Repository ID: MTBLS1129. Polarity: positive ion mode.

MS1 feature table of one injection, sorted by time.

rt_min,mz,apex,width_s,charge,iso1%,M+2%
2.04,426.663,1.8e4,2,-,-,-
2.04,160.987,1.2e4,24,-,-,-
2.04,418.676,5.1e3,2,-,-,-
2.04,445.633,4.5e3,2,-,-,-
2.05,298.129,1.8e4,3,1,16,-
2.05,467.257,7.4e3,2,-,-,-
2.05,438.742,1.2e4,2,2,36,-
2.05,427.748,7.8e3,2,2,50,-
2.05,187.097,7.6e3,1,-,-,-
2.05,247.128,5.3e3,2,-,-,-
2.05,262.107,5.2e3,3,-,-,-
2.06,412.544,7.8e3,2,3,80,-
2.06,472.239,4.6e3,3,-,-,-
2.06,342.090,7.0e3,2,-,-,-
2.06,218.151,6.0e3,3,-,-,-
2.07,202.013,4.5e3,10,-,-,-
2.07,295.129,2.5e4,2,-,-,-
2.07,79.018,4.7e3,24,-,-,-
2.08,337.841,5.4e3,2,3,64,-
2.08,395.906,4.8e3,1,3,69,-
2.08,231.907,4.6e3,3,-,-,-
2.08,346.676,4.6e3,2,-,-,-
2.08,285.456,7.4e3,2,-,-,-
2.08,362.177,6.6e3,2,-,-,-
2.08,154.990,6.3e3,38,-,-,-
2.09,340.072,2.7e4,2,1,17,-
2.09,436.687,2.1e4,2,2,39,-
2.09,427.353,2.0e4,2,-,-,-
2.09,506.257,1.9e4,3,2,59,-
2.09,443.116,1.9e4,2,1,18,11
2.09,176.071,1.1e4,2,-,-,-
2.09,408.710,9.1e3,2,2,43,-
2.09,324.078,8.6e3,2,1,21,-
2.09,373.195,7.5e3,2,2,33,-
2.09,411.166,6.6e3,2,-,-,-
2.09,290.945,6.2e3,24,-,-,-
2.09,257.975,5.7e3,4,-,-,-
2.09,186.106,5.1e3,2,-,-,-
2.10,172.309,1.1e4,2,-,-,-
2.10,302.195,6.6e3,2,-,-,-
2.10,272.936,5.7e3,5,-,-,-
2.10,331.132,5.1e3,2,-,-,-
2.10,481.576,4.7e3,2,3,69,-
2.11,242.100,2.8e4,2,1,10,-
2.11,129.537,8.7e3,2,-,-,-
2.11,236.073,6.9e3,13,-,-,-
2.11,481.583,4.8e3,3,3,68,-
2.11,348.168,4.6e3,2,-,-,-
2.11,150.050,1.0e4,2,-,-,-
2.11,202.107,8.8e3,2,-,-,-
2.11,138.542,8.4e3,2,-,-,-
2.11,299.091,7.6e3,2,-,-,-
2.11,276.075,7.0e3,1,-,-,-
2.11,317.100,5.1e3,1,-,-,-
2.12,425.126,2.1e4,3,1,24,-
2.12,366.697,6.0e3,2,-,-,-
2.12,691.383,9.4e3,2,-,-,-
2.12,218.977,4.9e3,7,-,-,-
2.13,255.942,9.7e3,2,-,-,-
2.13,382.160,6.5e3,2,1,21,-
2.13,152.070,4.9e3,2,-,-,-
2.13,539.257,1.2e4,2,3,84,-
2.13,334.112,1.2e4,2,-,-,-
2.13,273.955,7.5e3,9,-,-,-
2.13,298.041,6.3e3,4,-,-,-
2.13,180.086,5.9e3,2,-,-,-
2.13,403.144,5.4e3,4,1,29,-
2.14,252.074,4.0e4,2,-,-,-
2.15,357.618,1.8e4,2,1,16,-
2.15,676.276,9.9e3,2,1,31,-
2.15,358.115,5.4e3,2,2,54,-
2.15,424.193,5.2e3,3,-,-,-
2.15,201.122,1.4e4,2,1,13,-
2.15,229.121,9.8e3,2,-,-,-
2.15,344.683,9.1e3,2,2,32,-
2.15,510.220,7.9e3,2,-,-,-
2.15,521.270,6.9e3,2,2,57,-
2.15,348.186,6.3e3,1,-,-,-
2.16,223.109,1.4e4,2,-,-,-
2.16,151.035,5.4e3,92,-,-,-
2.17,362.136,8.1e3,2,-,-,-
2.17,190.031,7.0e3,2,-,-,-
2.17,146.060,6.4e3,2,-,-,-
2.17,218.151,5.9e3,3,1,14,-
2.17,168.024,5.4e3,13,-,-,-
2.17,70.013,5.2e3,112,-,-,-
2.17,332.181,5.1e3,2,-,-,-
2.17,273.065,4.7e3,2,-,-,-
2.18,295.074,1.5e4,2,1,12,-
2.18,366.857,1.1e4,2,3,49,-
2.18,243.133,8.0e3,1,-,-,-
2.18,430.697,7.1e3,2,-,-,-
2.18,455.225,6.4e3,2,-,-,-
2.18,367.190,5.7e3,3,3,41,-
2.18,430.705,7.2e3,3,2,54,-
2.18,236.070,6.6e3,7,-,-,-
2.18,218.974,4.7e3,9,-,-,-
2.19,306.146,8.9e3,3,-,-,-
2.19,272.933,6.2e3,10,-,-,-
2.19,118.122,5.8e3,20,-,-,-
2.19,378.211,5.3e3,2,-,-,-
2.19,309.678,5.0e3,2,2,36,-
2.20,207.109,1.2e4,2,-,-,-
2.20,255.942,1.1e4,3,-,-,-
2.20,306.142,1.1e4,3,-,-,-
2.20,298.042,6.1e3,4,-,-,-
2.20,345.201,4.5e3,3,-,-,-
2.20,357.494,8.0e3,2,3,54,-
2.20,389.238,6.6e3,2,-,-,-
2.20,490.757,6.2e3,3,2,80,-
2.20,201.043,4.6e3,1,-,-,-
2.21,516.766,2.9e4,2,1,17,-
2.21,531.309,4.6e3,3,-,-,-
2.21,257.975,5.8e3,4,-,-,-
2.22,232.154,3.2e4,2,-,-,-
2.22,334.159,6.0e3,2,-,-,-
2.22,402.188,4.7e3,3,-,-,-
2.22,439.226,4.5e3,2,-,-,-
2.22,297.169,2.9e4,2,2,35,-
2.22,334.824,1.2e4,2,3,57,-
2.22,501.731,7.0e3,2,2,51,-
2.22,446.258,5.2e3,3,1,31,-
2.23,517.260,1.9e4,4,1,21,7
2.23,497.763,8.6e3,2,2,54,-
2.23,228.100,7.7e3,2,-,-,-
2.23,729.409,7.6e3,3,1,34,-
2.23,256.459,5.9e3,2,-,-,-
2.23,384.183,1.0e4,3,-,-,-
2.23,472.751,6.3e3,2,2,48,-
2.23,630.344,5.1e3,2,-,-,-
2.24,419.212,4.8e3,1,-,-,-
2.24,195.149,9.2e3,2,-,-,-
2.25,420.256,7.0e3,2,-,-,-
2.25,218.148,6.4e3,3,-,-,-
2.25,424.696,5.4e3,2,-,-,-
2.26,255.942,1.1e4,3,-,-,-
2.26,206.049,7.5e3,3,-,-,-
2.26,391.229,2.9e4,2,3,53,-
2.26,270.191,6.0e3,2,-,-,-
2.26,586.340,5.1e3,2,2,62,-
2.27,367.618,1.8e4,2,2,35,-
2.27,696.282,1.2e4,2,1,31,-
2.27,326.096,1.1e4,2,-,-,-
2.27,229.152,8.1e3,2,-,-,-
2.28,475.749,1.2e4,2,2,46,-
2.28,389.201,1.2e4,1,-,-,-
2.28,139.018,8.6e3,124,-,-,-
2.28,379.708,6.7e3,2,2,55,-
2.28,291.101,6.1e3,1,-,-,-
2.28,446.223,5.4e3,1,-,-,-
2.28,139.987,4.7e3,19,-,-,-
2.29,659.332,8.5e3,3,1,33,-
2.29,366.189,6.2e3,2,3,63,-
2.29,388.694,4.8e3,2,-,-,-
2.29,136.059,5.2e3,3,-,-,-
2.30,142.976,2.4e4,23,-,-,-
2.30,255.945,1.1e4,6,-,-,-
2.30,239.149,9.0e3,3,-,-,-
2.30,177.951,6.5e3,5,-,-,-
2.30,392.955,6.1e3,2,-,-,-
2.30,392.706,6.1e3,2,-,-,-
2.30,136.062,5.4e3,5,-,-,-
2.30,381.211,5.2e3,2,3,71,-
2.30,231.907,5.2e3,13,-,-,-
2.30,230.141,4.7e3,4,-,-,-
2.30,126.990,4.6e3,24,-,-,-
2.30,544.057,1.9e4,2,-,-,-
2.30,571.310,1.6e4,3,-,-,-
2.30,543.807,1.4e4,2,2,81,-
2.30,298.096,1.2e4,5,1,16,-
2.30,724.739,8.3e3,2,3,115,-
2.30,561.566,7.3e3,3,-,-,-
2.30,589.067,5.7e3,2,-,-,-
2.30,544.560,5.7e3,2,-,-,-
2.30,580.547,5.2e3,2,-,-,-
2.30,553.293,4.6e3,2,2,79,-
2.31,571.058,1.3e4,2,2,37,-
2.31,570.808,1.0e4,2,1,45,-
2.31,588.819,7.5e3,2,-,-,-
2.31,504.229,7.1e3,3,-,-,-
2.31,177.955,5.9e3,3,-,-,-
2.31,725.405,5.8e3,2,-,-,-
2.31,760.735,5.3e3,2,3,128,-
2.31,581.349,4.9e3,2,3,91,-
2.31,553.543,4.8e3,2,-,-,-
2.31,437.895,4.7e3,2,3,61,-
2.31,641.835,2.4e4,2,2,56,-
2.31,428.229,2.2e4,2,3,72,-
2.31,569.321,2.0e4,2,2,37,-
2.31,642.332,1.5e4,2,2,39,-
2.31,440.875,1.3e4,2,3,60,-
2.31,597.312,9.5e3,2,2,58,-
2.31,566.258,9.3e3,2,2,63,-
2.31,472.239,9.1e3,2,-,-,-
2.31,546.795,8.1e3,2,1,17,-
2.31,758.419,7.6e3,2,3,144,-
2.31,615.030,5.6e3,2,3,114,-
2.31,271.592,4.9e3,2,-,-,-
2.31,578.556,4.8e3,2,-,-,-
2.31,449.039,4.6e3,2,-,-,-
